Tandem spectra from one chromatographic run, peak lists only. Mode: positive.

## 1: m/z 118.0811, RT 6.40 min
> 20 % at m/z 118.085.
≤ 5 % at m/z 101.004.

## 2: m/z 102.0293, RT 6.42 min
> 20 % at m/z 79.016 / 84.957 / 88.023 / 97.030.

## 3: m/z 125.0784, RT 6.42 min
> 20 % at m/z 106.998.

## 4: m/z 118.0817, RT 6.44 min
> 20 % at m/z 118.084.
5–20 % at m/z 118.033.

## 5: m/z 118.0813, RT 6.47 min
> 20 % at m/z 86.527 / 106.501 / 118.085.

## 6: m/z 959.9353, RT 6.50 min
> 20 % at m/z 177.113 / 459.734 / 495.363 / 504.993 / 651.227 / 728.529 / 768.881 / 890.489 / 910.148 / 957.982.

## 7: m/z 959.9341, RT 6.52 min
> 20 % at m/z 133.082 / 352.916 / 639.622 / 741.174 / 768.283 / 798.649 / 806.732 / 818.660 / 820.347 / 907.611.

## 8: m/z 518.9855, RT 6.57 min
> 20 % at m/z 231.046 / 244.012 / 290.887 / 296.942 / 362.889 / 436.855 / 437.833 / 446.853 / 498.497 / 507.487.

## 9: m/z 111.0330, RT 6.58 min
> 20 % at m/z 88.022 / 92.939.

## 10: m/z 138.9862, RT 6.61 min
> 20 % at m/z 102.971 / 120.981 / 127.008 / 138.989.
5–20 % at m/z 84.967.

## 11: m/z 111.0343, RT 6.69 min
> 20 % at m/z 88.022 / 91.026 / 97.026 / 100.012.
≤ 5 % at m/z 109.021.

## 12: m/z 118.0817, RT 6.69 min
> 20 % at m/z 118.086.
≤ 5 % at m/z 105.214.

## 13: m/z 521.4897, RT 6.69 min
> 20 % at m/z 286.866 / 346.920 / 367.370 / 393.854 / 395.482 / 395.989 / 435.796 / 457.310 / 498.499 / 507.521.

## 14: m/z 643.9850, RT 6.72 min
> 20 % at m/z 133.083 / 309.233 / 337.234 / 390.409 / 414.842 / 442.953 / 528.792 / 587.691 / 588.367 / 608.049.

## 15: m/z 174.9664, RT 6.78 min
> 20 % at m/z 112.032.

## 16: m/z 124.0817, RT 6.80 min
> 20 % at m/z 124.033 / 124.086.
5–20 % at m/z 123.963.
≤ 5 % at m/z 123.054.

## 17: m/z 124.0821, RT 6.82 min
> 20 % at m/z 124.036 / 124.086.

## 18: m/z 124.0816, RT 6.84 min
> 20 % at m/z 123.050 / 124.039 / 124.086.
5–20 % at m/z 123.089 / 123.967 / 124.056.

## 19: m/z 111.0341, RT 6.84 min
> 20 % at m/z 87.001 / 88.021 / 97.032 / 99.008 / 99.932.
5–20 % at m/z 101.086.

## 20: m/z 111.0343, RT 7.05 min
> 20 % at m/z 88.023 / 97.028 / 99.012 / 100.019.

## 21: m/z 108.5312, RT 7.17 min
> 20 % at m/z 88.022 / 98.510 / 99.508.
5–20 % at m/z 88.001.

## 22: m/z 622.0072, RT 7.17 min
> 20 % at m/z 241.944 / 243.940 / 254.925 / 294.856 / 333.939 / 386.846 / 455.984 / 508.352 / 586.790 / 595.766.

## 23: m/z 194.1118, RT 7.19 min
> 20 % at m/z 137.107.

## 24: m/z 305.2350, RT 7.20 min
> 20 % at m/z 223.041 / 264.044.

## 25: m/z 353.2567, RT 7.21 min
> 20 % at m/z 101.950 / 280.997 / 297.244 / 312.877 / 312.992 / 313.147 / 322.004 / 322.898 / 333.860 / 334.034.

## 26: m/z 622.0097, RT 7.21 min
> 20 % at m/z 227.921 / 248.921 / 288.929 / 290.934 / 368.901 / 431.288 / 438.846 / 539.993 / 575.138 / 589.521.

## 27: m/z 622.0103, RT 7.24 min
> 20 % at m/z 243.935 / 329.151 / 329.326 / 329.949 / 391.970 / 393.971 / 413.980 / 420.831 / 475.995 / 539.985.

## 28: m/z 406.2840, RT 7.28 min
> 20 % at m/z 126.026 / 140.034 / 241.939 / 270.972 / 394.917.
5–20 % at m/z 285.245 / 322.128.

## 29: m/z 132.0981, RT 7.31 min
> 20 % at m/z 132.100.
5–20 % at m/z 86.094 / 101.012 / 113.960.

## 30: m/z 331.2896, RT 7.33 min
> 20 % at m/z 117.089 / 122.103 / 127.091 / 249.181 / 257.245 / 258.877 / 268.256 / 311.899 / 313.297 / 314.296.

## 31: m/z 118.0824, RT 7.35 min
> 20 % at m/z 118.085.
≤ 5 % at m/z 101.734.

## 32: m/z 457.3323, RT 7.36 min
> 20 % at m/z 212.921 / 224.909 / 322.865 / 415.259 / 415.392 / 415.855 / 438.832 / 440.818 / 454.263.
5–20 % at m/z 133.907.

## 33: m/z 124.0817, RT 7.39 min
> 20 % at m/z 123.091 / 124.035 / 124.085.
5–20 % at m/z 124.065.

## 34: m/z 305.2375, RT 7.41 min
> 20 % at m/z 163.928 / 247.247 / 263.904.

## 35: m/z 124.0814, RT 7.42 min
> 20 % at m/z 110.036.

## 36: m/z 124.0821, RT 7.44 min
> 20 % at m/z 100.035 / 106.001.

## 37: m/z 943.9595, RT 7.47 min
> 20 % at m/z 505.357 / 574.224 / 687.804 / 698.672 / 805.647 / 815.630 / 860.443 / 870.302 / 905.321 / 941.154.

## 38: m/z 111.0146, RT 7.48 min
> 20 % at m/z 86.942 / 88.006 / 88.022 / 92.952 / 97.026 / 100.016 / 107.014.

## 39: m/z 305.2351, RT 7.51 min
> 20 % at m/z 264.076 / 265.024 / 288.890 / 303.229.
5–20 % at m/z 205.146.

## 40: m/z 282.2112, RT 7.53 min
> 20 % at m/z 184.913 / 210.126 / 215.130 / 240.261 / 263.912.

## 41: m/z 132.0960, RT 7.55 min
> 20 % at m/z 86.095 / 112.963 / 120.024 / 124.964.

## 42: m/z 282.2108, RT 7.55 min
> 20 % at m/z 86.964 / 133.072 / 165.129 / 168.858 / 224.105 / 259.887.

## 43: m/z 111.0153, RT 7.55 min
> 20 % at m/z 82.936 / 99.511 / 100.509 / 108.515.

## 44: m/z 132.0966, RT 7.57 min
> 20 % at m/z 86.097 / 110.057 / 115.963 / 117.958 / 132.100.

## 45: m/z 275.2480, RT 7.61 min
> 20 % at m/z 218.934 / 257.246 / 273.168.
5–20 % at m/z 190.998 / 229.148.

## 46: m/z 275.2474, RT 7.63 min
> 20 % at m/z 257.243 / 258.245.
5–20 % at m/z 264.732.
≤ 5 % at m/z 234.144.

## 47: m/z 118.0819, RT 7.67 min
> 20 % at m/z 118.085.
5–20 % at m/z 118.036.

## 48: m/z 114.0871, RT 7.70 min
> 20 % at m/z 105.006.

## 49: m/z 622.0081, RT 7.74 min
> 20 % at m/z 184.068 / 249.065 / 290.940 / 327.225 / 340.873 / 391.995 / 404.687 / 508.239 / 581.829 / 600.963.

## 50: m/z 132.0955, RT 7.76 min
> 20 % at m/z 86.094.
5–20 % at m/z 109.018 / 112.018 / 120.021.

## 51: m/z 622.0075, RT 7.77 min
> 20 % at m/z 85.099 / 184.074 / 267.936 / 295.194 / 329.961 / 373.964 / 540.006 / 558.007 / 610.570 / 619.096.

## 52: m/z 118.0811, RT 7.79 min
> 20 % at m/z 118.087.
5–20 % at m/z 118.032 / 118.155.

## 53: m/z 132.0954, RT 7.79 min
> 20 % at m/z 86.094 / 112.017 / 114.064 / 115.966 / 117.958 / 118.973.

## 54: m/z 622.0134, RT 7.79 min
> 20 % at m/z 117.089 / 167.937 / 193.119 / 222.909 / 244.921 / 289.942 / 337.388 / 370.051 / 380.272 / 557.292.

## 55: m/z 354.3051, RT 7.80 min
> 20 % at m/z 117.072 / 119.001 / 183.066 / 221.222 / 235.838 / 236.116 / 245.229 / 311.878 / 331.299 / 349.306.

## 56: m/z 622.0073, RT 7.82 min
> 20 % at m/z 81.032 / 141.166 / 246.923 / 255.146 / 290.927 / 291.940 / 337.096 / 486.752 / 504.296 / 559.917.

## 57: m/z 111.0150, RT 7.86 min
> 20 % at m/z 79.000 / 88.022.

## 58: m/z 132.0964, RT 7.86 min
> 20 % at m/z 86.097 / 100.015 / 132.099.

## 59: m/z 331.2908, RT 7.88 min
> 20 % at m/z 95.033 / 107.052 / 113.083 / 140.086 / 163.111 / 167.141 / 260.148 / 260.914 / 275.863 / 313.283.

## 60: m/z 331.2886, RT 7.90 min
> 20 % at m/z 147.064 / 148.089 / 189.134 / 203.071 / 240.265 / 258.859 / 259.113 / 284.823 / 308.863 / 313.289.

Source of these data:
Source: Homo sapiens
Mass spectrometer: maXis
Method: C18 reverse phase, ESI positive, maXis
Material: facial skin swab
Clinical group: healthy
Extract: ethanol-water 1:1
Dataset: Shiseido skin samples
Repository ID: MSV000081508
